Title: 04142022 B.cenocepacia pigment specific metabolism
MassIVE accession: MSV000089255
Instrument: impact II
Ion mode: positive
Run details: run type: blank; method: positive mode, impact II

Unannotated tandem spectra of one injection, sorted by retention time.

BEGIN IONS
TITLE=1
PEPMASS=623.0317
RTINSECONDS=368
623.0314 100
540.0073 87
393.9710 47
477.9884 46
475.9942 34
413.9781 33
331.9535 32
558.0163 29
455.9870 29
415.9739 25
END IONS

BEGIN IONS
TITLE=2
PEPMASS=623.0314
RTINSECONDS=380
623.0314 100
540.0084 84
477.9902 50
393.9717 42
475.9954 33
331.9535 32
455.9902 32
558.0164 28
413.9776 27
289.9426 25
END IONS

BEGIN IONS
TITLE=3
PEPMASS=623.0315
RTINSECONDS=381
623.0323 100
540.0064 87
477.9895 44
393.9700 42
475.9951 38
558.0157 36
455.9878 36
413.9763 31
415.9742 26
351.9604 24
END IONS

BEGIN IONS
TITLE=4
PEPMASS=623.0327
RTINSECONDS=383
540.0060 100
623.0319 96
393.9698 47
477.9881 45
475.9946 37
558.0170 34
455.9863 32
413.9766 30
331.9554 29
289.9437 23
END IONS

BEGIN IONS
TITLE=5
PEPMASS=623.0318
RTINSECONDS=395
623.0317 100
540.0074 88
477.9897 62
393.9708 50
558.0171 42
475.9934 41
413.9775 34
455.9872 33
415.9735 26
331.9555 25
END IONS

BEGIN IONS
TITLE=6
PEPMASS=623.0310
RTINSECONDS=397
623.0314 100
540.0065 94
477.9902 52
393.9709 50
558.0192 37
475.9952 36
413.9804 35
331.9539 33
455.9876 33
289.9442 24
END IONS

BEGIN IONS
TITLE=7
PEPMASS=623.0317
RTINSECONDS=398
623.0325 100
540.0059 84
477.9900 53
393.9717 48
475.9941 34
331.9540 33
558.0187 32
413.9774 28
351.9583 28
455.9867 27
END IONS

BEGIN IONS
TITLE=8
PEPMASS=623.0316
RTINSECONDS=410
623.0320 100
540.0063 78
477.9905 46
393.9699 41
475.9939 31
558.0171 31
331.9553 30
413.9760 29
455.9900 27
415.9706 22
END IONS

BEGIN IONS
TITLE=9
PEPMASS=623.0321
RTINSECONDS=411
623.0314 100
540.0071 93
393.9707 54
477.9902 48
475.9940 40
558.0173 37
455.9881 31
331.9536 31
413.9778 30
415.9729 28
END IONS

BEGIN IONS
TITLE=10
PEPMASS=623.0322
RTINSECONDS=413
540.0065 100
623.0331 97
393.9711 52
477.9901 48
331.9551 37
558.0154 36
475.9943 34
455.9883 32
415.9717 28
413.9762 27
END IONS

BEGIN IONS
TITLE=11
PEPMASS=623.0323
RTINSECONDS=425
623.0315 100
540.0062 90
477.9887 57
393.9713 44
475.9934 35
558.0170 34
331.9553 33
455.9875 31
415.9737 25
351.9620 24
END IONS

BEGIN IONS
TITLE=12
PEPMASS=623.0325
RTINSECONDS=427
623.0319 100
540.0073 90
393.9713 55
477.9893 55
475.9941 38
558.0182 34
455.9880 34
415.9732 33
331.9537 32
413.9757 31
END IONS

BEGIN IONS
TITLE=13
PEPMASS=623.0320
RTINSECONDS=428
623.0331 100
540.0063 98
393.9708 63
477.9910 56
331.9554 44
455.9883 33
413.9806 32
475.9928 32
558.0167 32
289.9443 24
END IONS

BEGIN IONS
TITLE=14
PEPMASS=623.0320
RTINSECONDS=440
623.0322 100
540.0051 84
393.9718 58
477.9879 51
331.9533 35
475.9943 35
413.9792 30
455.9885 30
558.0173 29
351.9601 23
END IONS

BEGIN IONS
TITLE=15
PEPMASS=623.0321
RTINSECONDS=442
623.0325 100
540.0060 69
477.9900 42
393.9712 40
475.9948 31
413.9784 29
558.0164 29
455.9883 24
331.9537 23
289.9425 22
END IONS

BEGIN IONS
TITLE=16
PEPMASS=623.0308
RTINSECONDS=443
623.0322 100
540.0051 86
393.9707 60
477.9903 50
331.9541 37
558.0174 34
455.9901 33
415.9726 32
475.9937 30
289.9444 27
END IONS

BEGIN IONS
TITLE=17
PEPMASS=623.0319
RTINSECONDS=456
623.0327 100
540.0057 95
393.9706 52
477.9906 50
475.9949 40
331.9536 34
558.0185 32
413.9784 30
455.9880 27
289.9428 24
END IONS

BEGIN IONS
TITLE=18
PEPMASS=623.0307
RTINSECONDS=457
623.0322 100
540.0066 85
477.9914 45
393.9713 44
455.9868 41
413.9756 31
475.9944 31
331.9526 29
415.9730 27
558.0176 23
END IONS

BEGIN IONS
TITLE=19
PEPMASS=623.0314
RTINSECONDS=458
623.0299 100
540.0063 91
477.9908 60
393.9703 55
475.9957 39
558.0154 39
331.9535 36
415.9721 36
413.9776 31
455.9885 30
END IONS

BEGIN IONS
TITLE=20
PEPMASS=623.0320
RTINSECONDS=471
623.0311 100
540.0070 82
393.9699 54
477.9903 49
455.9903 35
475.9944 33
331.9540 31
415.9742 30
558.0162 29
413.9764 26
END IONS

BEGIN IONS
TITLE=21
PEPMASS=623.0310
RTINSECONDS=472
623.0315 100
540.0071 86
477.9891 47
393.9716 46
331.9546 32
558.0189 28
455.9869 27
475.9922 27
413.9765 24
289.9427 20
END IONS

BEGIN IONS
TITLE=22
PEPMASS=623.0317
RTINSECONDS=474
623.0308 100
540.0085 75
477.9898 52
393.9707 37
558.0186 33
475.9921 32
413.9755 29
455.9871 24
331.9535 21
289.9427 20
END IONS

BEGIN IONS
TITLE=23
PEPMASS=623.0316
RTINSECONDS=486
623.0305 100
540.0064 97
477.9902 50
393.9713 44
558.0159 38
475.9961 33
331.9526 32
455.9892 32
413.9762 30
351.9609 21
END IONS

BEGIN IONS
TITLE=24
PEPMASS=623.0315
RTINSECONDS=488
540.0065 100
623.0297 92
477.9888 63
393.9721 62
331.9536 37
558.0155 34
475.9963 34
413.9758 34
455.9872 30
415.9728 25
END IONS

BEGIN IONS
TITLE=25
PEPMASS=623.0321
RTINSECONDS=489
623.0324 100
540.0050 96
477.9899 67
393.9711 64
331.9549 40
475.9940 35
558.0169 33
455.9872 32
413.9789 30
351.9627 26
END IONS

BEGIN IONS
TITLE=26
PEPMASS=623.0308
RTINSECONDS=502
623.0327 100
540.0074 84
477.9886 53
393.9712 49
558.0179 46
455.9863 42
331.9544 40
413.9760 34
475.9925 29
415.9740 28
END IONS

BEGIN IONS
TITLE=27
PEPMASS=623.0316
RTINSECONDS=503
623.0320 100
540.0072 89
477.9911 59
475.9930 50
393.9716 44
558.0142 34
331.9545 33
413.9762 33
455.9878 32
351.9602 29
END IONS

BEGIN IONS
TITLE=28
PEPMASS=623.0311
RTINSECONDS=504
623.0310 100
540.0055 98
477.9895 57
393.9713 57
558.0186 40
475.9942 39
331.9525 34
413.9777 32
455.9890 30
351.9625 29
END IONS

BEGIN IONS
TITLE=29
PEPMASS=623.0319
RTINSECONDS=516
623.0305 100
540.0075 77
393.9705 48
477.9906 44
331.9554 32
475.9939 32
455.9871 31
413.9784 28
415.9712 25
558.0203 24
END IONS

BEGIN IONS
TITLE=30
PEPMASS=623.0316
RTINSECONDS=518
623.0323 100
540.0060 95
393.9704 50
477.9897 46
558.0161 35
413.9751 32
455.9868 30
415.9718 30
475.9953 26
289.9442 25
END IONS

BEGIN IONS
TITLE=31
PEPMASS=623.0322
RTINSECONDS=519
623.0325 100
540.0052 82
393.9698 44
477.9901 44
331.9546 34
558.0173 33
475.9937 32
415.9720 32
455.9879 28
413.9766 23
END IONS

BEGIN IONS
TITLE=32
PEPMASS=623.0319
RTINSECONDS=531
623.0334 100
540.0065 84
393.9718 48
477.9874 40
475.9949 34
558.0175 32
331.9525 30
455.9880 30
415.9731 26
413.9783 24
END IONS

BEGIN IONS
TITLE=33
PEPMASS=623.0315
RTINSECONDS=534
623.0314 100
540.0063 74
393.9722 49
477.9908 42
331.9543 34
415.9720 33
475.9914 32
558.0145 31
351.9602 25
413.9767 24
END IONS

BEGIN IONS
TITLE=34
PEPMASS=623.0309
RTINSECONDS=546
540.0086 100
623.0321 99
477.9905 52
393.9703 46
455.9888 37
475.9956 32
331.9543 31
413.9770 27
558.0178 26
289.9443 23
END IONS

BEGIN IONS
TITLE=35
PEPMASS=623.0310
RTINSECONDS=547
623.0325 100
540.0066 84
393.9713 45
477.9901 44
475.9936 34
331.9547 32
558.0156 26
455.9891 26
415.9740 23
413.9768 20
END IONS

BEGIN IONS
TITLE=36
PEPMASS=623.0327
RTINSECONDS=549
540.0055 100
623.0341 97
393.9718 46
477.9905 43
475.9947 39
331.9536 36
455.9889 34
558.0165 33
415.9739 30
351.9598 29
END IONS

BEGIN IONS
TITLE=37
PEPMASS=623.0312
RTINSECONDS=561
540.0064 100
623.0314 95
393.9718 49
558.0142 40
477.9886 40
475.9939 37
289.9428 32
455.9858 31
331.9551 29
269.9380 27
END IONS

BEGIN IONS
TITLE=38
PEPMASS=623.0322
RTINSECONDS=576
623.0322 100
540.0067 80
477.9897 41
393.9731 37
475.9928 32
331.9543 24
455.9882 24
558.0164 23
289.9440 19
413.9779 15
END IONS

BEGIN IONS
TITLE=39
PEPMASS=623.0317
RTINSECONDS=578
623.0314 100
540.0059 85
477.9888 55
393.9696 50
475.9921 46
455.9875 40
558.0161 35
413.9759 34
331.9536 33
351.9599 22
END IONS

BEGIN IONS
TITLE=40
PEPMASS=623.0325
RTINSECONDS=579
623.0296 100
540.0055 96
393.9706 63
477.9901 47
558.0176 34
475.9938 34
331.9541 32
455.9868 29
413.9782 25
351.9617 21
END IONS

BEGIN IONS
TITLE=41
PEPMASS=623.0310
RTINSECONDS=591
623.0328 100
540.0063 94
477.9898 73
393.9706 56
413.9784 37
558.0161 36
455.9883 32
475.9925 30
331.9541 29
289.9431 27
END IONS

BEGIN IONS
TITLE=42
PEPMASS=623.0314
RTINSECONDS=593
623.0297 100
540.0052 80
393.9715 52
558.0172 44
477.9890 40
475.9931 39
413.9764 35
331.9547 33
455.9880 32
415.9723 25
END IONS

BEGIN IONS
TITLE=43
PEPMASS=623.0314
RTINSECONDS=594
623.0306 100
540.0051 94
393.9699 51
477.9898 48
331.9533 41
475.9921 36
558.0146 32
413.9765 32
455.9898 30
351.9585 23
END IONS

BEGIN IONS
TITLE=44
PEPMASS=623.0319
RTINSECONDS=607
623.0328 100
540.0087 75
393.9711 44
477.9894 42
475.9937 33
415.9727 30
331.9541 27
455.9884 26
413.9761 26
125.9922 22
END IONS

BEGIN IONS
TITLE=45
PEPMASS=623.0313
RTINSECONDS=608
623.0323 100
540.0056 79
393.9702 50
477.9882 44
475.9951 32
331.9534 31
455.9874 29
558.0163 22
415.9738 22
413.9797 21
END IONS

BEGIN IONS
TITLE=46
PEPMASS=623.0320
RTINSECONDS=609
623.0335 100
540.0068 66
477.9903 34
393.9725 34
455.9906 34
475.9949 31
558.0191 26
331.9547 24
289.9434 21
415.9737 21
END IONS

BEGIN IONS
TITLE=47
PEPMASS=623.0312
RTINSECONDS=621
623.0331 100
540.0071 95
477.9883 52
393.9714 49
558.0190 48
455.9866 34
413.9769 32
475.9931 31
331.9552 28
415.9724 24
END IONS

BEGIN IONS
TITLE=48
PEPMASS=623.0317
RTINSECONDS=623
623.0319 100
540.0071 100
477.9903 56
393.9712 50
413.9774 43
475.9941 42
455.9885 35
415.9749 31
558.0170 31
331.9533 29
END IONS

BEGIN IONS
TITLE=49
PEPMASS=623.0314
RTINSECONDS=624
623.0322 100
540.0056 93
477.9914 57
393.9708 54
558.0157 45
331.9534 41
475.9948 40
413.9782 34
455.9855 32
351.9593 30
END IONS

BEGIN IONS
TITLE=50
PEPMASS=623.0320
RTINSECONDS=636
540.0039 100
623.0325 95
393.9727 53
475.9937 50
477.9906 48
455.9846 35
558.0139 34
413.9775 30
331.9542 29
415.9733 26
END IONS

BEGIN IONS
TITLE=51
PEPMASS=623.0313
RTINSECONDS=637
623.0321 100
540.0054 77
393.9722 64
477.9912 40
413.9762 40
558.0186 38
475.9960 38
331.9521 34
455.9864 34
289.9451 27
END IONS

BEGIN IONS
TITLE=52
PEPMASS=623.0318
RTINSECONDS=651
623.0325 100
540.0063 96
477.9884 53
331.9539 41
393.9721 40
475.9946 39
558.0171 33
413.9787 32
455.9886 26
415.9733 24
END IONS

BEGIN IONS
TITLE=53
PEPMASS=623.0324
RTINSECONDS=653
623.0308 100
540.0074 70
477.9898 35
393.9701 27
413.9778 22
331.9538 19
558.0138 18
415.9691 18
455.9894 17
END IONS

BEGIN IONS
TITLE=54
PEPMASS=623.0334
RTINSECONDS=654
540.0070 100
623.0312 98
477.9889 48
393.9704 43
455.9874 32
475.9943 32
331.9534 30
415.9737 29
558.0189 27
413.9767 23
END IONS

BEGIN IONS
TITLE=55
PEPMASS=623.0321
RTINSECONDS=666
623.0315 100
540.0068 79
477.9900 54
393.9708 44
331.9547 34
475.9950 34
558.0161 30
289.9413 28
455.9898 28
415.9726 23
END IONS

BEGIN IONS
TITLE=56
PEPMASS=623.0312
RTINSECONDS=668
540.0070 100
623.0314 99
477.9914 56
393.9703 47
558.0214 40
331.9542 40
455.9898 37
475.9932 36
413.9783 34
351.9603 30
END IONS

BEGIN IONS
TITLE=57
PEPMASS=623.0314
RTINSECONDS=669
623.0300 100
540.0062 88
477.9903 50
393.9701 47
413.9784 34
558.0173 34
331.9547 32
475.9940 30
455.9863 24
415.9750 23
END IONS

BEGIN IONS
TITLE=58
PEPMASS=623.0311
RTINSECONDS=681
623.0329 100
540.0049 99
477.9893 48
393.9708 42
331.9538 39
413.9770 39
558.0174 32
455.9864 31
475.9951 31
415.9712 27
END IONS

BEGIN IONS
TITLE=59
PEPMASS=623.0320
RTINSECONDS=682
623.0327 100
540.0048 76
393.9712 45
477.9910 40
475.9946 36
331.9551 34
455.9878 26
289.9433 25
415.9721 23
413.9778 22
END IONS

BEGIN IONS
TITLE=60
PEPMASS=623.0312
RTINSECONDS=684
623.0312 100
540.0074 94
477.9892 41
393.9707 36
455.9887 35
558.0175 29
475.9914 28
331.9543 26
289.9434 21
351.9599 21
END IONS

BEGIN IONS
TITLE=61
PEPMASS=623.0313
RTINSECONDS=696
623.0311 100
540.0070 73
393.9719 40
477.9905 37
331.9537 26
413.9760 25
558.0155 21
END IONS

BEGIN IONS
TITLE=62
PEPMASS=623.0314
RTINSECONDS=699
540.0076 100
623.0320 89
477.9915 49
393.9707 44
475.9941 32
413.9804 29
331.9554 29
351.9609 28
289.9440 28
558.0184 28
END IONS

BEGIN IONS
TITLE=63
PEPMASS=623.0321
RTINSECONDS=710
623.0305 100
540.0049 84
477.9885 43
475.9958 32
455.9863 30
393.9687 30
558.0200 27
331.9563 24
351.9579 20
END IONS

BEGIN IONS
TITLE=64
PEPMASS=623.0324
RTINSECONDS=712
623.0316 100
540.0052 94
477.9884 52
393.9705 47
413.9776 38
558.0154 34
415.9699 31
455.9880 29
331.9551 28
289.9426 27
END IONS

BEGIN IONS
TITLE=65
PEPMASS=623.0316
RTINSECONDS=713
623.0311 100
540.0074 72
393.9696 33
477.9912 32
558.0154 23
475.9978 22
455.9881 21
415.9713 17
END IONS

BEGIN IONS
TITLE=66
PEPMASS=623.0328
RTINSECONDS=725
623.0312 100
540.0084 91
477.9882 52
393.9698 44
475.9982 28
455.9893 27
413.9774 26
331.9546 25
351.9586 25
558.0142 25
END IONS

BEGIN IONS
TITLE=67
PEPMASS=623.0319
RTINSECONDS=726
623.0327 100
540.0078 77
477.9909 47
475.9948 36
393.9708 36
558.0183 36
331.9554 26
413.9803 23
125.9911 18
289.9431 17
END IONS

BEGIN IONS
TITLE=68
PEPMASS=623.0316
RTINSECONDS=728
623.0302 100
540.0053 84
477.9898 45
475.9956 33
393.9702 29
413.9775 27
455.9879 27
331.9534 25
415.9734 24
END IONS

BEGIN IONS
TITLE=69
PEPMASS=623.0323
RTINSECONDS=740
623.0298 100
540.0049 69
393.9717 40
477.9924 33
455.9877 24
END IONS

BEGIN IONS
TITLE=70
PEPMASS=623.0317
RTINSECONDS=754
623.0327 100
540.0048 88
393.9697 45
477.9898 41
455.9889 37
413.9753 31
475.9922 29
END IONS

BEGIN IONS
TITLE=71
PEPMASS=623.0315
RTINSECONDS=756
623.0317 100
540.0060 81
477.9892 59
393.9700 47
331.9560 43
475.9925 43
455.9875 41
413.9758 31
558.0185 29
415.9735 27
END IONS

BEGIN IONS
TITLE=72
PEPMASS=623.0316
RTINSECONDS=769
623.0315 100
540.0070 67
477.9901 52
393.9696 45
558.0201 35
475.9909 26
413.9765 26
415.9719 22
END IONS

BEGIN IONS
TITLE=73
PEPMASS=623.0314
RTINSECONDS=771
623.0327 100
540.0057 79
477.9889 39
413.9785 36
393.9702 34
END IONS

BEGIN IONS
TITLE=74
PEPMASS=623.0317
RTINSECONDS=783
623.0314 100
540.0084 86
393.9721 49
477.9876 45
455.9853 35
331.9525 33
475.9931 29
558.0177 28
END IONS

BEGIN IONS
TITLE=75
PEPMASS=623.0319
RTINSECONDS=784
540.0073 100
623.0313 93
477.9883 54
393.9705 48
455.9856 44
413.9810 36
475.9951 31
415.9736 29
558.0165 28
331.9546 28
END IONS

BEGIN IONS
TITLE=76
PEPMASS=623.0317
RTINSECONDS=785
623.0309 100
540.0040 79
393.9705 56
477.9901 50
455.9897 38
475.9931 34
558.0151 34
331.9537 33
289.9439 27
351.9610 22
END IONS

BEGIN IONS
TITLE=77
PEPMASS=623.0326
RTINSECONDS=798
623.0322 100
540.0063 79
393.9708 52
558.0168 43
477.9903 36
475.9937 28
351.9593 26
415.9712 25
331.9533 25
END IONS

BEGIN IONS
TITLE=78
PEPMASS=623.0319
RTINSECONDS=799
623.0316 100
540.0057 75
393.9720 40
477.9893 36
558.0161 31
475.9931 30
455.9863 26
331.9565 26
END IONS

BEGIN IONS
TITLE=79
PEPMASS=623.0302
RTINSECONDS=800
623.0300 100
540.0068 91
477.9879 41
558.0153 36
415.9725 34
393.9690 31
413.9757 30
331.9547 30
289.9422 27
475.9928 26
END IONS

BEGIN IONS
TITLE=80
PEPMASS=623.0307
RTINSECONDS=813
623.0314 100
540.0059 88
477.9893 50
393.9716 48
331.9517 36
455.9871 34
289.9425 29
475.9944 27
END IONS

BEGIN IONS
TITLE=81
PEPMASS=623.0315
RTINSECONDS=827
540.0068 100
623.0308 76
393.9714 48
477.9886 47
331.9517 33
475.9925 31
413.9781 27
455.9913 27
558.0134 25
END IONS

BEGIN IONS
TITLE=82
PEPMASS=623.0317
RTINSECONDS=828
623.0332 100
540.0049 82
477.9909 44
393.9713 37
413.9753 33
331.9522 32
475.9897 32
351.9601 24
END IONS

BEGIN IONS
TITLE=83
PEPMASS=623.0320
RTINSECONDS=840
623.0323 100
540.0056 77
477.9899 53
393.9710 47
558.0149 31
475.9946 31
455.9870 29
351.9600 25
END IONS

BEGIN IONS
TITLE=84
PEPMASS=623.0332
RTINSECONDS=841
623.0297 100
540.0070 85
477.9895 57
475.9956 39
393.9707 37
331.9531 37
558.0159 35
289.9413 33
END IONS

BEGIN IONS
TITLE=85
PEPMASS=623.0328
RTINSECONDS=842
623.0320 100
540.0066 97
393.9722 64
477.9898 58
331.9514 50
558.0161 42
475.9922 39
413.9786 37
END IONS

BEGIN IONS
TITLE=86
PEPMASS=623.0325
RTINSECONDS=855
623.0322 100
540.0062 76
477.9904 39
393.9706 38
351.9569 23
END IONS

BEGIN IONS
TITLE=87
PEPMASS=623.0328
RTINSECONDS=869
623.0298 100
540.0061 83
393.9702 58
477.9885 46
558.0168 44
475.9940 35
331.9561 31
END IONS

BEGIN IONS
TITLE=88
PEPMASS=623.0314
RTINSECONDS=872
623.0306 100
540.0070 66
477.9903 45
393.9702 41
413.9757 25
455.9877 25
351.9592 22
END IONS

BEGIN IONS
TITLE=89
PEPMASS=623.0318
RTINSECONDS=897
623.0295 100
540.0068 86
477.9893 45
393.9738 42
331.9552 31
END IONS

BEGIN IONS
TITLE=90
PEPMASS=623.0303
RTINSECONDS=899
623.0299 100
540.0057 64
477.9888 38
331.9538 28
END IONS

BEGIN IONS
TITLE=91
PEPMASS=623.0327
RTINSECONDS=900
623.0319 100
540.0087 93
477.9881 70
413.9771 47
558.0182 43
393.9709 40
475.9957 38
331.9558 32
END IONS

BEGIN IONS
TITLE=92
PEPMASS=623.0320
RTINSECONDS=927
540.0066 100
623.0295 98
393.9728 47
475.9930 40
477.9895 38
415.9725 34
END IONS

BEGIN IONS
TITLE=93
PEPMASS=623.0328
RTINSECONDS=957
540.0079 100
623.0325 94
477.9903 62
393.9699 58
455.9842 39
413.9752 37
END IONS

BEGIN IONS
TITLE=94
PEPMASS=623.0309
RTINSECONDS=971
623.0314 100
540.0045 90
475.9916 34
END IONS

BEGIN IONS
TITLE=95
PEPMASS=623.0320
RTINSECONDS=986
623.0330 100
540.0060 88
393.9686 48
125.9903 40
END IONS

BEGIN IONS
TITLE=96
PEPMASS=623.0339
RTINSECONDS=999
623.0322 100
540.0056 70
393.9702 46
477.9908 46
413.9794 36
331.9545 33
END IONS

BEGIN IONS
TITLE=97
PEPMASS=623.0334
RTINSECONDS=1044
623.0304 100
540.0060 98
477.9887 52
475.9935 39
END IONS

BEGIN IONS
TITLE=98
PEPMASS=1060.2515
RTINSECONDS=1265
1060.2511 100
226.9517 5
END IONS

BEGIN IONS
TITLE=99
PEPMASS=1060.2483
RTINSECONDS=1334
1060.2501 100
226.9519 5
END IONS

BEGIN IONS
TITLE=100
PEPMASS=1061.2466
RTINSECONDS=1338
1061.2488 100
1059.2499 95
226.9521 5
END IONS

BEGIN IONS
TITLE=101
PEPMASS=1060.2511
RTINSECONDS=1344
1060.2504 100
226.9508 5
END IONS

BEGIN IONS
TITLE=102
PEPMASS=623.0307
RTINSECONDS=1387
623.0319 100
540.0075 69
477.9917 37
393.9726 36
475.9950 32
331.9554 26
455.9868 23
END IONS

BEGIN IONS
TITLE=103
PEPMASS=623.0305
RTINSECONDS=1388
623.0318 100
540.0064 91
393.9716 48
558.0173 47
331.9534 40
415.9719 39
289.9421 34
477.9892 33
475.9922 31
455.9890 27
END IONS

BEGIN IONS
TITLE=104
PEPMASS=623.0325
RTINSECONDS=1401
623.0336 100
540.0072 80
477.9897 51
393.9717 44
331.9545 38
475.9946 37
558.0162 36
413.9775 33
455.9868 29
351.9600 27
END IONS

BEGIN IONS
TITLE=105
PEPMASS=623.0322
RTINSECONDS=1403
623.0320 100
540.0076 94
393.9721 55
477.9918 51
475.9952 44
455.9897 39
558.0167 38
331.9532 35
413.9778 34
289.9442 29
END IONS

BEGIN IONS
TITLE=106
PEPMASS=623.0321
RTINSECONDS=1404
623.0303 100
540.0057 85
477.9904 54
393.9710 45
475.9944 39
455.9891 32
413.9773 30
331.9550 27
558.0195 25
289.9438 21
END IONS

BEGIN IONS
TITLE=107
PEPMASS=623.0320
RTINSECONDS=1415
623.0328 100
540.0080 86
393.9709 51
477.9902 47
413.9777 36
558.0183 34
475.9926 33
331.9549 30
455.9877 29
351.9616 23
END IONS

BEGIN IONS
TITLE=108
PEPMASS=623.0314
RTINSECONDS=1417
540.0069 100
623.0320 95
477.9905 54
393.9704 45
413.9778 39
331.9532 39
558.0150 33
455.9871 32
475.9950 32
415.9716 30
END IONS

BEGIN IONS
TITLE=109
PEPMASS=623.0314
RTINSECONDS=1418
623.0328 100
540.0072 94
477.9891 50
393.9705 50
455.9906 37
475.9943 35
558.0170 32
413.9780 31
331.9543 31
415.9742 30
END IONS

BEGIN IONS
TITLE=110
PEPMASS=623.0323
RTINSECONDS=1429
540.0060 100
623.0323 99
393.9711 58
477.9884 53
455.9876 37
475.9973 36
558.0168 35
331.9539 32
415.9745 28
413.9766 27
END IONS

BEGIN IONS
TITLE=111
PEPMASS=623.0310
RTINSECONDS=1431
623.0309 100
540.0068 80
477.9906 58
393.9716 51
475.9944 42
331.9541 40
455.9883 39
558.0156 38
413.9770 27
415.9727 24
END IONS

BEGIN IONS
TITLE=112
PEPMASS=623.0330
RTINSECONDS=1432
623.0312 100
540.0073 89
477.9888 53
393.9716 49
475.9932 44
331.9540 35
455.9873 28
415.9728 26
558.0187 26
413.9764 25
END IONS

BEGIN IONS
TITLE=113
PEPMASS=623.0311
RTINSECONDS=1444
623.0316 100
540.0093 81
393.9693 48
477.9894 46
413.9776 40
351.9603 30
475.9946 28
558.0180 27
415.9756 27
455.9861 25
END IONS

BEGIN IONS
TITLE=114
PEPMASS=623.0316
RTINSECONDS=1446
540.0065 100
623.0318 97
477.9903 46
393.9701 46
558.0155 41
331.9530 33
475.9931 32
455.9878 29
415.9719 26
413.9776 24
END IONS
